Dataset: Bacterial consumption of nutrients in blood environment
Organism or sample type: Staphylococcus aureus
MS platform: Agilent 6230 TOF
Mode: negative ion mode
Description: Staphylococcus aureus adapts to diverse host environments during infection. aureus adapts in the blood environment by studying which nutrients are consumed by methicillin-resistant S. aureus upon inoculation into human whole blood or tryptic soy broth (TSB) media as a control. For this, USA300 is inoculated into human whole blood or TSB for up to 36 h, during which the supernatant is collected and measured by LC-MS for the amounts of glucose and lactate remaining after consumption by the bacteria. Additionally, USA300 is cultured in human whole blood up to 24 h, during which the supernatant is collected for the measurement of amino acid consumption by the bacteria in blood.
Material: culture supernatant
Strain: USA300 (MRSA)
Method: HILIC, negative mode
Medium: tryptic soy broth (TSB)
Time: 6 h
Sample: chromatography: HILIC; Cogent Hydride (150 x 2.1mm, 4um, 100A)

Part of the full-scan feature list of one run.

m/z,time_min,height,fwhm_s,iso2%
235.038,3.11,7.1e3,12,-
672.180,3.11,6.5e3,10,-
454.130,3.11,6.1e3,23,-
565.215,3.11,5.9e3,8,-
521.956,3.13,9.2e3,22,-
1037.992,3.13,7.4e3,17,-
464.123,3.13,6.7e3,5,-
297.149,3.13,5.8e3,44,-
463.999,3.15,1.8e4,20,-
83.975,3.15,1.5e4,54,-
303.086,3.15,1.4e4,22,-
401.999,3.15,1.4e4,23,-
155.864,3.15,1.2e4,36,-
483.218,3.15,1.1e4,4,-
335.075,3.15,1.1e4,10,-
252.907,3.15,9.6e3,35,-
331.150,3.15,7.4e3,6,-
410.149,3.15,6.7e3,7,-
403.143,3.15,6.6e3,18,-
520.193,3.15,6.3e3,27,-
281.074,3.15,5.8e3,11,-
909.467,3.15,5.7e3,26,-
386.080,3.16,2.1e4,9,-
388.078,3.16,9.6e3,8,-
391.132,3.16,9.3e3,11,-
502.180,3.16,6.2e3,10,-
350.098,3.18,2.4e4,15,-
417.092,3.18,8.8e3,16,-
328.133,3.18,7.2e3,19,-
488.177,3.18,6.4e3,16,-
418.141,3.18,5.8e3,20,-
179.054,3.20,2.6e4,39,-
195.049,3.20,2.1e4,30,-
478.168,3.20,2.0e4,21,47
154.927,3.20,1.9e4,36,-
140.931,3.20,1.5e4,94,-
279.077,3.20,1.2e4,5,-
458.161,3.20,1.2e4,16,-
512.108,3.20,9.9e3,25,-
427.094,3.20,8.4e3,15,-
543.228,3.20,8.3e3,18,-
828.231,3.20,8.2e3,28,-
315.045,3.20,7.8e3,6,-
264.066,3.20,7.7e3,12,-
292.076,3.20,7.5e3,9,-
394.141,3.20,7.2e3,13,-
352.101,3.20,7.1e3,18,-
178.026,3.20,7.0e3,10,-
156.924,3.20,6.6e3,31,-
187.008,3.20,6.5e3,13,-
1067.929,3.20,6.2e3,77,-
969.296,3.20,6.2e3,12,-
412.176,3.20,5.9e3,15,-
395.109,3.21,2.0e4,19,-
153.867,3.21,1.8e4,35,-
603.245,3.21,1.0e4,24,-
333.096,3.21,1.0e4,16,-
182.028,3.21,9.1e3,44,-
472.170,3.21,8.7e3,40,-
906.458,3.21,7.5e3,17,-
157.009,3.21,5.9e3,29,-
849.338,3.23,1.6e4,17,-
229.044,3.23,1.5e4,10,-
225.060,3.23,1.5e4,16,-
301.139,3.23,1.4e4,18,-
273.120,3.23,1.4e4,7,-
141.923,3.23,1.2e4,115,-
427.087,3.23,8.6e3,20,-
243.059,3.23,6.5e3,22,-
226.038,3.25,3.8e4,15,-
327.129,3.25,3.7e4,26,-
409.115,3.25,2.2e4,20,-
391.127,3.25,1.5e4,18,-
263.077,3.25,1.3e4,10,-
505.182,3.25,1.3e4,19,-
456.169,3.25,1.2e4,6,-
313.109,3.25,1.2e4,13,-
567.193,3.25,1.0e4,9,-
360.122,3.25,8.9e3,16,-
275.063,3.25,8.6e3,14,-
274.885,3.25,8.2e3,37,-
394.845,3.25,7.6e3,34,-
588.250,3.25,7.3e3,38,-
301.060,3.25,7.2e3,11,-
639.301,3.25,6.0e3,20,-
423.149,3.25,5.9e3,5,-
393.117,3.26,3.2e4,31,-
351.088,3.26,3.0e4,27,-
390.128,3.26,1.9e4,18,-
373.133,3.26,1.8e4,20,-
448.159,3.26,1.3e4,15,-
335.080,3.26,1.3e4,17,-
512.199,3.26,1.3e4,18,-
256.061,3.26,1.2e4,10,-
469.203,3.26,1.1e4,19,-
92.927,3.26,9.8e3,28,-
397.100,3.26,8.4e3,11,-
450.152,3.26,7.9e3,10,-
300.035,3.26,7.6e3,24,-
510.173,3.26,7.2e3,6,-
507.181,3.26,6.2e3,9,-
773.339,3.26,6.1e3,14,-
359.140,3.26,5.7e3,9,-
751.362,3.28,3.5e4,15,-
242.051,3.28,2.2e4,13,-
273.106,3.28,1.4e4,16,-
335.077,3.28,1.3e4,9,-
1060.568,3.28,1.2e4,22,-
349.162,3.28,1.2e4,21,-
273.137,3.28,1.2e4,15,-
273.054,3.28,1.0e4,18,-
488.187,3.28,7.7e3,11,-
334.143,3.28,7.1e3,10,-
394.169,3.28,6.9e3,11,-
392.155,3.28,6.9e3,13,-
871.321,3.28,6.8e3,12,-
376.117,3.28,6.8e3,13,-
231.047,3.28,6.6e3,8,-
316.115,3.28,5.7e3,10,-
389.122,3.30,3.4e4,23,-
137.891,3.30,2.5e4,88,-
341.108,3.30,2.2e4,34,-
289.071,3.30,2.1e4,19,-
312.059,3.30,2.0e4,25,-
442.162,3.30,1.5e4,21,-
292.149,3.30,1.3e4,10,-
164.956,3.30,1.2e4,54,-
499.196,3.30,8.7e3,8,-
422.162,3.30,8.4e3,9,-
432.021,3.30,7.0e3,8,-
328.073,3.30,6.7e3,13,-
354.127,3.30,6.6e3,6,-
351.170,3.30,6.1e3,23,-
303.147,3.30,5.8e3,11,-
420.160,3.31,2.0e4,9,-
329.128,3.31,1.3e4,15,-
317.104,3.31,1.2e4,16,-
406.178,3.31,1.1e4,4,-
584.168,3.31,1.1e4,24,-
247.054,3.31,1.0e4,14,-
353.133,3.31,9.4e3,13,-
482.203,3.31,9.2e3,10,-
331.149,3.31,8.7e3,18,-
408.180,3.31,8.2e3,18,-
421.152,3.31,7.7e3,15,-
299.097,3.31,6.7e3,31,-
529.214,3.31,5.8e3,5,-
397.166,3.31,5.7e3,22,-
320.084,3.33,4.3e4,10,-
252.056,3.33,2.1e4,30,-
367.091,3.33,1.2e4,11,-
165.026,3.33,1.1e4,34,-
417.078,3.33,1.0e4,29,-
413.165,3.33,9.4e3,13,-
519.198,3.33,9.4e3,48,-
324.104,3.33,7.4e3,10,-
248.041,3.33,6.2e3,12,-
196.032,3.33,6.1e3,19,-
761.417,3.33,5.9e3,13,-
486.183,3.35,4.5e4,17,-
264.074,3.35,3.7e4,11,-
369.139,3.35,2.2e4,30,-
394.067,3.35,1.6e4,8,-
260.088,3.35,1.4e4,25,-
261.064,3.35,1.3e4,6,-
291.086,3.35,1.2e4,6,-
487.194,3.35,1.2e4,12,-
383.114,3.35,1.2e4,12,-
326.076,3.35,1.1e4,14,-
416.139,3.35,8.9e3,12,-
495.182,3.35,8.3e3,14,-
513.216,3.35,8.3e3,13,-
776.981,3.35,8.1e3,12,-
623.199,3.35,7.6e3,25,-
652.305,3.35,7.1e3,22,-
798.964,3.35,6.6e3,9,-
268.131,3.35,6.3e3,17,-
467.126,3.35,6.0e3,19,-
496.087,3.35,5.9e3,4,-
292.146,3.36,1.5e4,5,-
266.073,3.36,1.4e4,13,-
531.166,3.36,1.3e4,23,-
568.157,3.36,1.3e4,27,-
730.257,3.36,1.1e4,26,-
394.112,3.36,9.0e3,11,-
230.156,3.36,6.3e3,19,-
529.227,3.36,6.1e3,9,-
220.052,3.36,6.0e3,9,-
657.020,3.38,2.0e4,21,-
679.003,3.38,1.6e4,16,-
617.002,3.38,1.4e4,26,-
303.089,3.38,1.2e4,14,-
429.217,3.38,7.3e3,5,-
806.111,3.38,7.2e3,19,-
483.216,3.38,6.1e3,5,-
736.962,3.38,6.1e3,11,-
615.261,3.40,8.8e3,22,-
382.109,3.40,7.2e3,4,-
444.169,3.40,6.6e3,14,-
599.231,3.40,6.3e3,19,-
499.117,3.40,5.8e3,5,-
559.043,3.41,3.6e4,22,-
487.188,3.41,1.2e4,14,-
667.299,3.41,7.4e3,23,-
744.120,3.41,6.0e3,7,-
538.065,3.43,8.6e3,20,-
653.289,3.43,8.5e3,24,-
614.272,3.43,8.1e3,41,-
635.240,3.43,7.3e3,21,-
575.061,3.43,7.0e3,23,-
837.299,3.43,6.6e3,15,-
498.058,3.43,6.0e3,5,-
606.172,3.43,5.9e3,19,-
440.089,3.45,4.5e4,19,-
686.157,3.45,4.0e4,17,15
507.076,3.45,2.6e4,21,-
573.252,3.45,1.5e4,24,-
538.145,3.45,1.3e4,14,-
537.159,3.45,1.1e4,20,-
339.083,3.45,9.0e3,11,-
375.066,3.45,8.8e3,16,-
695.264,3.45,7.3e3,15,-
1021.126,3.46,1.3e4,18,-
660.230,3.46,8.0e3,37,-
959.110,3.46,7.2e3,17,-
863.144,3.46,6.1e3,16,-
459.044,3.48,1.9e4,21,-
479.091,3.48,1.2e4,18,-
617.239,3.48,1.1e4,17,-
923.140,3.48,9.7e3,17,-
513.119,3.48,8.5e3,20,-
503.031,3.48,8.5e3,23,-
382.102,3.48,7.4e3,6,-
981.101,3.48,5.8e3,17,-
537.061,3.50,4.8e4,20,-
839.158,3.50,3.4e4,15,43
580.101,3.50,3.1e4,15,-
571.268,3.50,2.7e4,22,-
523.090,3.50,1.8e4,18,-
684.238,3.50,1.5e4,10,-
441.033,3.50,1.4e4,20,-
803.182,3.50,1.4e4,14,28
671.227,3.50,1.0e4,17,-
477.011,3.50,7.8e3,16,-
545.200,3.50,7.1e3,22,-
582.100,3.50,6.3e3,12,-
681.206,3.50,5.8e3,10,-
632.216,3.50,5.7e3,8,-
777.159,3.51,3.4e4,14,73
901.159,3.51,3.1e4,15,15
685.241,3.51,2.2e4,17,-
499.042,3.51,1.4e4,24,-
987.337,3.51,9.3e3,21,-
446.079,3.51,8.7e3,18,-
251.063,3.51,8.0e3,6,-
831.386,3.53,3.8e4,19,15
741.183,3.53,2.1e4,15,42
751.212,3.53,2.0e4,13,17
513.060,3.53,1.6e4,22,-
654.304,3.53,1.2e4,25,-
581.096,3.53,9.3e3,18,-
714.327,3.53,7.8e3,20,-
1145.297,3.53,7.4e3,10,-
897.118,3.53,7.4e3,16,-
431.147,3.53,6.1e3,11,-
787.189,3.53,6.1e3,11,-
809.169,3.53,6.0e3,13,-
460.047,3.53,5.8e3,15,-
871.169,3.53,5.7e3,11,-
579.207,3.55,4.0e4,23,-
497.044,3.55,3.6e4,23,-
214.081,3.55,1.5e4,22,-
521.180,3.55,1.2e4,17,-
783.206,3.55,6.9e3,10,-
515.059,3.55,5.8e3,19,-
445.072,3.56,4.8e4,19,-
447.072,3.56,1.7e4,18,-
861.141,3.56,1.1e4,16,-
716.322,3.58,2.0e4,22,-
670.327,3.58,1.3e4,21,-
581.036,3.58,8.3e3,23,-
1037.988,3.58,7.5e3,28,-
700.300,3.58,7.2e3,8,-
435.043,3.60,3.4e4,22,61
603.174,3.60,1.4e4,7,-
711.258,3.60,8.8e3,20,-
656.319,3.61,6.9e3,6,-
555.002,3.63,1.2e4,24,-
557.000,3.63,9.3e3,25,-
565.031,3.63,8.6e3,24,-
317.118,3.63,5.8e3,6,-
865.367,3.65,2.2e4,12,20
365.090,3.65,1.7e4,17,-
335.079,3.65,1.2e4,29,-
395.117,3.65,1.0e4,9,-
328.190,3.65,8.7e3,5,-
497.300,3.65,7.6e3,9,-
505.029,3.65,5.8e3,20,-
537.264,3.66,1.1e4,25,-
499.186,3.66,9.6e3,18,-
611.242,3.66,9.1e3,37,-
248.038,3.68,6.2e3,18,-
823.553,3.70,2.2e4,14,-
406.117,3.70,2.0e4,32,-
290.077,3.70,1.9e4,11,-
419.137,3.70,1.5e4,24,-
815.342,3.70,1.3e4,35,-
289.076,3.70,1.0e4,13,-
395.114,3.70,9.5e3,7,-
436.132,3.70,8.3e3,18,-
265.056,3.71,2.2e4,10,-
319.083,3.71,1.5e4,13,-
346.106,3.71,6.5e3,8,-
291.078,3.71,6.4e3,11,-
343.134,3.73,2.7e4,13,-
378.918,3.73,8.0e3,143,-
540.258,3.73,7.5e3,13,-
333.107,3.73,6.0e3,12,-
226.038,3.75,2.1e4,15,-
382.104,3.75,1.3e4,12,-
599.254,3.75,5.8e3,14,-
303.150,3.76,9.7e3,12,-
513.233,3.76,9.6e3,15,-
138.889,3.76,8.3e3,84,-
275.067,3.76,8.2e3,6,-
310.097,3.76,7.8e3,10,-
216.040,3.76,7.5e3,10,-
309.089,3.78,4.0e4,11,-
344.045,3.78,1.4e4,28,-
763.168,3.78,8.7e3,20,-
216.927,3.78,6.8e3,29,-
621.229,3.80,3.7e4,23,-
331.149,3.80,1.0e4,14,-
235.044,3.80,8.6e3,9,-
649.200,3.80,7.2e3,18,-
434.155,3.80,7.1e3,9,-
494.166,3.80,6.8e3,6,-
413.172,3.80,6.4e3,8,-
342.165,3.81,4.2e4,28,-
612.263,3.81,3.7e4,28,-
643.210,3.81,2.4e4,21,-
424.183,3.81,2.4e4,31,-
533.214,3.81,2.1e4,18,-
388.194,3.81,1.9e4,5,-
140.985,3.81,1.7e4,116,-
154.927,3.81,1.6e4,38,-
701.167,3.81,1.3e4,21,-
470.194,3.81,1.2e4,36,-
312.189,3.81,1.0e4,31,-
375.188,3.81,9.7e3,36,-
485.225,3.81,9.1e3,16,-
271.126,3.81,8.8e3,23,-
321.092,3.81,8.8e3,15,-
473.246,3.81,8.5e3,27,-
383.142,3.81,8.5e3,17,-
498.314,3.81,7.5e3,30,-
360.113,3.81,7.4e3,21,-
308.097,3.81,6.7e3,17,-
821.123,3.81,6.4e3,17,-
623.204,3.81,6.1e3,7,-
486.211,3.81,6.0e3,8,-
415.216,3.83,3.3e4,20,-
420.131,3.83,2.6e4,30,-
455.247,3.83,1.6e4,15,-
723.366,3.83,1.5e4,24,-
182.031,3.83,9.9e3,36,-
442.177,3.83,9.3e3,7,-
626.274,3.83,7.2e3,25,-
328.191,3.83,7.0e3,7,-
156.924,3.83,6.7e3,28,-
584.226,3.83,6.7e3,18,-
581.210,3.85,4.3e4,22,50
817.445,3.85,2.3e4,16,-
591.240,3.85,1.6e4,26,-
339.121,3.85,1.2e4,14,-
296.100,3.85,1.1e4,11,-
432.176,3.85,1.0e4,27,-
455.187,3.85,1.0e4,5,-
189.033,3.85,9.9e3,16,-
639.169,3.85,9.0e3,18,-
531.236,3.85,8.8e3,4,-
423.178,3.85,8.4e3,26,-
225.010,3.86,2.3e4,16,-
269.038,3.86,1.8e4,13,-
315.115,3.86,1.7e4,16,-
374.187,3.86,1.4e4,13,-
357.110,3.86,1.0e4,7,-
521.216,3.86,9.1e3,12,-
171.009,3.86,5.9e3,33,-
399.162,3.86,5.7e3,7,-
325.115,3.88,2.4e4,27,-
298.077,3.88,1.3e4,12,-
317.110,3.88,8.9e3,18,-
204.971,3.88,7.3e3,137,-
759.126,3.88,6.9e3,16,-
652.296,3.90,1.3e4,21,-
419.198,3.90,1.1e4,16,-
236.090,3.90,1.0e4,25,-
405.116,3.90,1.0e4,28,-
430.185,3.90,1.0e4,5,-
